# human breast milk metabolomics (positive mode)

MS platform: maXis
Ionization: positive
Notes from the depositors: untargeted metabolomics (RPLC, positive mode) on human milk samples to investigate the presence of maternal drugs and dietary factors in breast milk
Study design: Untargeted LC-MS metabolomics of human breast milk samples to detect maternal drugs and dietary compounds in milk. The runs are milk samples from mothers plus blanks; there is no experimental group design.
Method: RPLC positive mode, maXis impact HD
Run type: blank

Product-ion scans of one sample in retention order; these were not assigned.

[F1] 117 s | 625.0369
185.951 2, 287.946 3, 289.946 2, 331.955 3, 333.953 3, 351.958 3, 393.970 7, 413.977 4, 415.975 3, 455.985 4, 475.993 4, 477.990 8, 478.990 3, 540.007 17, 541.013 4, 558.015 5, 622.029 100, 623.031 36

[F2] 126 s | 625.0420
331.952 5, 351.961 3, 371.966 1, 373.958 2, 391.977 2, 393.970 5, 413.978 3, 415.973 4, 455.987 4, 457.986 2, 475.991 4, 477.989 9, 494.000 1, 540.005 16, 541.010 5, 558.015 7, 622.030 100, 623.032 39

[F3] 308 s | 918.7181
129.102 38, 169.131 49, 183.150 33, 197.132 39, 198.127 29, 209.093 29, 211.110 41, 226.121 100, 280.167 31, 298.181 34, 354.187 34, 357.195 28, 436.252 29, 440.262 38, 519.292 36, 530.829 31, 755.429 29, 873.540 28

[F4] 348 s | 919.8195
67.060 85, 86.103 87, 102.053 73, 107.966 67, 120.082 68, 136.078 67, 211.153 66, 224.855 71, 226.117 100, 298.175 71, 298.249 70, 316.697 71, 325.695 69, 388.713 66, 440.254 67, 747.701 66, 750.002 81, 820.960 82

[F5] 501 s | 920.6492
107.966 47, 117.093 55, 133.092 77, 146.033 45, 162.018 56, 205.102 100, 239.150 63, 243.117 55, 303.023 50, 379.260 47, 388.905 45, 397.225 45, 580.706 45, 677.966 66, 741.654 44, 748.746 45, 790.985 45, 801.936 50

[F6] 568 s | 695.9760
87.046 96, 97.066 42, 115.080 48, 117.091 55, 162.995 39, 184.890 48, 200.124 54, 203.129 100, 272.142 34, 278.232 37, 282.817 35, 341.195 34, 399.233 33, 409.315 33, 506.305 32, 591.378 33, 652.439 35, 693.615 35

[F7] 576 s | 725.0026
78.993 22, 79.061 26, 87.046 100, 101.097 27, 117.093 64, 158.966 28, 175.098 24, 200.116 23, 203.129 31, 216.928 23, 233.178 39, 261.174 24, 284.813 30, 302.832 27, 417.248 25, 705.453 27, 707.461 28, 708.465 25

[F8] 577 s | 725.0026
87.046 100, 88.049 28, 90.980 16, 97.063 16, 107.972 22, 157.131 19, 203.129 67, 261.175 29, 291.225 16, 341.195 22, 453.859 15, 475.287 21, 531.324 17, 589.363 19, 704.480 14, 704.986 35, 705.966 15, 707.459 15

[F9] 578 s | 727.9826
87.046 61, 139.079 17, 158.973 26, 175.141 15, 184.899 15, 203.131 25, 229.144 27, 259.169 16, 261.175 22, 283.974 15, 309.216 17, 313.115 16, 399.239 26, 429.287 16, 446.705 21, 457.334 17, 705.987 20, 727.984 100

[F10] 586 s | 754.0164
79.056 40, 87.044 78, 117.093 100, 145.089 84, 158.144 46, 184.983 45, 200.124 53, 203.131 89, 204.126 56, 219.099 43, 251.143 40, 254.100 48, 284.814 75, 319.210 42, 341.203 69, 417.245 47, 591.389 42, 705.442 64

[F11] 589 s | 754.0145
87.044 100, 117.086 44, 191.030 46, 200.125 34, 235.165 39, 261.172 42, 284.813 29, 324.893 31, 341.195 37, 365.106 33, 399.243 36, 417.249 46, 481.895 30, 515.320 34, 649.400 41, 721.440 29, 733.985 39, 734.063 37

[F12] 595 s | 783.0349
87.044 100, 117.093 16, 145.084 36, 200.126 32, 203.126 32, 204.133 26, 242.947 15, 255.153 26, 260.104 15, 261.166 26, 319.217 15, 335.276 15, 365.111 27, 417.240 18, 475.282 22, 477.199 16, 533.344 17, 763.014 15

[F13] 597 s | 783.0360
87.044 100, 101.060 44, 117.092 42, 163.002 29, 175.133 47, 200.122 45, 203.124 72, 229.145 48, 233.178 49, 243.942 29, 342.775 31, 365.101 37, 399.229 29, 415.225 30, 475.290 43, 765.490 36, 780.477 35, 781.517 29

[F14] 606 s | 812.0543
83.090 28, 87.043 58, 117.089 49, 145.086 33, 175.133 31, 176.139 29, 200.123 35, 203.127 100, 226.955 29, 258.159 34, 261.167 75, 319.209 43, 400.239 36, 429.283 32, 533.330 30, 591.378 32, 791.521 30, 809.522 27

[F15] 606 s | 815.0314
87.043 18, 113.062 7, 145.089 11, 200.120 12, 203.124 27, 229.136 8, 273.210 7, 291.209 8, 320.209 7, 380.791 7, 399.239 7, 417.251 12, 457.280 7, 487.324 9, 512.943 7, 658.092 8, 811.885 8, 815.033 100

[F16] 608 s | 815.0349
87.044 36, 115.076 15, 203.131 22, 229.137 15, 233.175 21, 243.946 18, 287.183 23, 313.194 16, 383.191 16, 387.104 15, 412.757 16, 475.289 19, 589.358 17, 649.379 16, 707.448 23, 765.490 18, 792.543 18, 815.034 100

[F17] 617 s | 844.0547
86.976 7, 87.044 14, 185.117 7, 200.119 16, 202.899 7, 203.126 14, 216.925 7, 218.930 7, 261.169 10, 320.213 11, 343.220 8, 532.329 8, 533.333 8, 591.368 9, 598.532 7, 707.467 9, 821.050 8, 844.056 100

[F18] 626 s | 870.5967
87.045 94, 145.085 50, 177.016 36, 200.123 54, 203.130 100, 216.921 42, 226.953 62, 229.144 54, 244.165 37, 261.170 84, 316.202 37, 319.211 37, 341.197 46, 417.249 45, 475.294 61, 650.420 48, 765.490 42, 823.539 36

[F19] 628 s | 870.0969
87.045 100, 88.048 18, 145.085 68, 175.132 42, 203.127 55, 204.129 18, 226.952 49, 261.167 22, 291.218 20, 349.257 21, 534.330 20, 591.368 29, 611.901 19, 649.409 31, 707.457 18, 708.457 35, 766.498 24, 825.574 18

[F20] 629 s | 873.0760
87.045 17, 204.130 15, 226.952 34, 261.171 44, 298.970 15, 341.194 21, 362.928 24, 417.243 31, 475.291 17, 533.329 19, 534.333 18, 570.772 17, 591.368 19, 604.392 16, 765.504 16, 824.543 19, 850.458 18, 873.076 100

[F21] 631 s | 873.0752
87.045 21, 146.998 19, 203.127 50, 216.919 32, 226.951 51, 230.147 19, 301.172 19, 315.199 24, 327.021 25, 336.015 50, 336.923 19, 396.144 19, 464.882 19, 475.290 23, 533.315 19, 535.217 19, 823.555 21, 873.079 100

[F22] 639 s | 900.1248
87.044 100, 99.085 55, 171.099 38, 175.957 49, 200.120 69, 203.128 95, 226.951 86, 261.166 52, 285.966 38, 319.217 48, 418.252 39, 453.313 41, 515.316 47, 568.892 39, 592.390 36, 765.489 39, 823.529 39, 834.102 41

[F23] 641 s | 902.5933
146.091 25, 157.119 26, 158.968 32, 175.957 26, 200.127 24, 203.128 37, 216.923 23, 226.952 37, 362.920 24, 365.977 23, 369.166 26, 393.053 23, 475.287 38, 621.924 24, 692.608 26, 881.581 33, 882.617 26, 902.603 100

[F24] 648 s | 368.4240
123.120 12, 132.986 19, 135.005 16, 141.098 12, 147.039 12, 159.004 11, 162.967 10, 172.094 12, 172.115 13, 175.035 14, 180.073 11, 184.894 11, 186.893 11, 213.009 19, 231.097 15, 240.169 12, 327.223 18, 368.424 100

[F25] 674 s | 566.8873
90.977 29, 106.967 12, 107.967 12, 135.025 12, 158.965 62, 161.890 13, 162.999 30, 175.958 12, 191.033 20, 197.156 12, 212.099 16, 219.863 12, 226.951 100, 267.043 18, 298.999 13, 327.335 13, 401.010 12, 564.397 13

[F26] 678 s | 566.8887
90.975 13, 90.992 12, 147.012 12, 158.964 65, 161.020 21, 162.998 13, 202.102 13, 224.978 12, 226.954 100, 227.001 12, 244.997 14, 287.100 12, 294.933 15, 310.313 20, 315.189 13, 343.222 12, 524.411 13, 564.350 12

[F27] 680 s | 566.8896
90.976 42, 158.964 62, 161.015 15, 163.001 13, 168.066 14, 181.956 14, 184.886 15, 193.085 23, 226.952 100, 228.956 15, 267.042 20, 290.031 15, 295.005 21, 337.105 13, 365.011 14, 461.391 17, 497.402 15, 563.458 15

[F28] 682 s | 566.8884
59.041 11, 90.975 22, 148.984 15, 158.965 61, 158.987 12, 168.112 11, 177.048 14, 185.896 11, 213.017 17, 221.003 11, 226.952 100, 254.105 12, 260.996 16, 273.989 18, 303.162 12, 371.255 11, 563.383 12, 564.426 11

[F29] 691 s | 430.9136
90.977 54, 101.056 10, 131.978 11, 158.965 100, 173.079 10, 177.014 16, 186.127 10, 213.115 10, 226.953 43, 283.162 12, 289.185 11, 296.098 10, 365.109 19, 387.241 10, 428.331 10, 429.281 14, 429.322 27, 429.366 13

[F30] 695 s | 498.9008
87.048 12, 90.977 29, 151.901 12, 158.964 100, 161.020 17, 162.998 31, 173.018 13, 178.136 13, 190.110 12, 193.085 14, 226.954 34, 229.006 12, 230.985 14, 244.936 13, 246.993 13, 365.106 34, 373.233 13, 495.830 13
